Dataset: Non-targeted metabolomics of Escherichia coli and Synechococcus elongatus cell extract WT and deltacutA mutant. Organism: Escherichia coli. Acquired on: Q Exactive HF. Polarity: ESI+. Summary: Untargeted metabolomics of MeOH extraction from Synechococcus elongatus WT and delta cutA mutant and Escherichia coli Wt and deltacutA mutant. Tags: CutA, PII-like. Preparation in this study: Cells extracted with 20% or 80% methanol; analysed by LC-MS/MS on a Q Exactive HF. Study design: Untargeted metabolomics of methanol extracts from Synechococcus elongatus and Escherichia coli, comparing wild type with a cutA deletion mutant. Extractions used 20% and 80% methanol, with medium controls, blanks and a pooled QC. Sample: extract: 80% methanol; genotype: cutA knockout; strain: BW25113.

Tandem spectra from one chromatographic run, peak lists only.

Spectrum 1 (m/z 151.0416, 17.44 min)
peak_mz:
151.0413 75.0442 93.0366 100.9352 73.0476
intensity:
100 76 71 64 64

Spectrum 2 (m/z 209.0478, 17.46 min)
peak_mz:
209.0473 125.0819 111.0672 207.0332 193.0173 194.9958 91.0578 74.9045 69.0828
intensity:
100 62 35 30 23 17 16 12 11

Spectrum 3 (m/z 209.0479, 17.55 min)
peak_mz:
209.0480 125.0823 207.0321 91.0579 111.0666 192.9811 73.0471 194.9962 167.0543 167.0906 151.1602 193.8941 109.1296
intensity:
100 39 35 27 27 20 14 14 12 11 10 10 10

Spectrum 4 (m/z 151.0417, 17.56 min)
peak_mz:
151.0418 67.0548 74.0374 93.0547 107.1373
intensity:
100 38 34 33 32

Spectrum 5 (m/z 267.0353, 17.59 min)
peak_mz:
73.0474 91.0578 229.0014 252.9832 265.0195 267.0346 227.0222 251.0039 225.0421 211.0270 247.0129 248.9886 114.0737 75.0267 240.9464 250.9710 61.0112 210.9906
intensity:
100 83 35 24 21 20 11 8 6 5 5 5 4 3 2 2 2 2

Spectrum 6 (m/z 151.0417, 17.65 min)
peak_mz:
151.0417 95.0860 73.0472 81.0704 67.0548 75.0441 109.0651
intensity:
100 66 63 47 46 44 43

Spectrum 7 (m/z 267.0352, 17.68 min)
peak_mz:
73.0473 91.0577 229.0013 252.9831 265.0193 267.0350 227.0218 251.0039 211.0273 225.0424 247.0120 114.0736 248.9880 240.9456 75.0266 61.0111 250.9681 192.9828
intensity:
100 91 34 28 22 22 10 8 6 6 5 4 4 4 4 3 2 2

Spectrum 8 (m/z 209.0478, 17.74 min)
peak_mz:
209.0470 125.0820 207.0332 192.9800 111.0664 194.9956 167.0555 167.0927 193.0178 73.0472 89.0110 97.0736
intensity:
100 41 31 25 24 18 16 15 15 14 12 12

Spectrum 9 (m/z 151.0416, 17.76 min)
peak_mz:
151.0415 109.0650 100.9362 73.0475 91.0584 75.0270 95.0862 52.0666
intensity:
100 68 62 61 50 48 46 44

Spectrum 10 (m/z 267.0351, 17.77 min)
peak_mz:
73.0474 91.0578 229.0013 252.9832 267.0351 265.0195 227.0222 211.0265 225.0428 251.0044 248.9877 247.0113 114.0736 61.0111 240.9461 209.0121 75.0266 210.9910
intensity:
100 88 36 28 22 22 10 7 7 6 5 5 4 3 3 2 2 2

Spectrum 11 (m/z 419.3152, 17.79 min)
peak_mz:
71.0861 149.0233 85.1017 57.0705 148.9687 172.8749 89.8947 57.0266
intensity:
100 82 56 54 4 4 4 4

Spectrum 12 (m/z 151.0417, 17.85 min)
peak_mz:
151.0426 95.0861 100.9355 109.1018 93.0552 91.0581 75.0271 93.0378 76.1051 61.9186
intensity:
100 71 45 41 38 35 35 27 27 26

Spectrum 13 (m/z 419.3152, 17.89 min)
peak_mz:
71.0861 149.0233 85.1017 57.0706 380.1745 196.2217 165.0681 131.1580
intensity:
100 92 61 53 4 3 3 3

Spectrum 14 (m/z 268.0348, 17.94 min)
peak_mz:
73.0473 91.0578 253.9836 230.0016 266.0200 74.0471 268.0357 92.0577 74.0511 229.0011 217.9082 71.0057 252.0055 228.0219 114.0737 226.0426 212.0277 249.9903
intensity:
100 98 36 34 32 28 28 24 19 19 14 14 12 10 8 8 6 6

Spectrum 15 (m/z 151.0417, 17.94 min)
peak_mz:
151.0414 109.1015 95.0861 109.0655 75.0444 75.0264 91.0578 81.0701 93.0546 100.9360 121.0488 73.0472 67.0543 67.0297 98.0798 64.9517 53.9589
intensity:
100 99 84 77 71 71 65 60 56 55 52 49 48 44 43 43 37

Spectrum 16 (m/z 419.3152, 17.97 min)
peak_mz:
71.0861 149.0233 85.1016 57.0706 218.0362 218.0107 101.9273 311.0073
intensity:
100 82 48 44 13 5 3 3
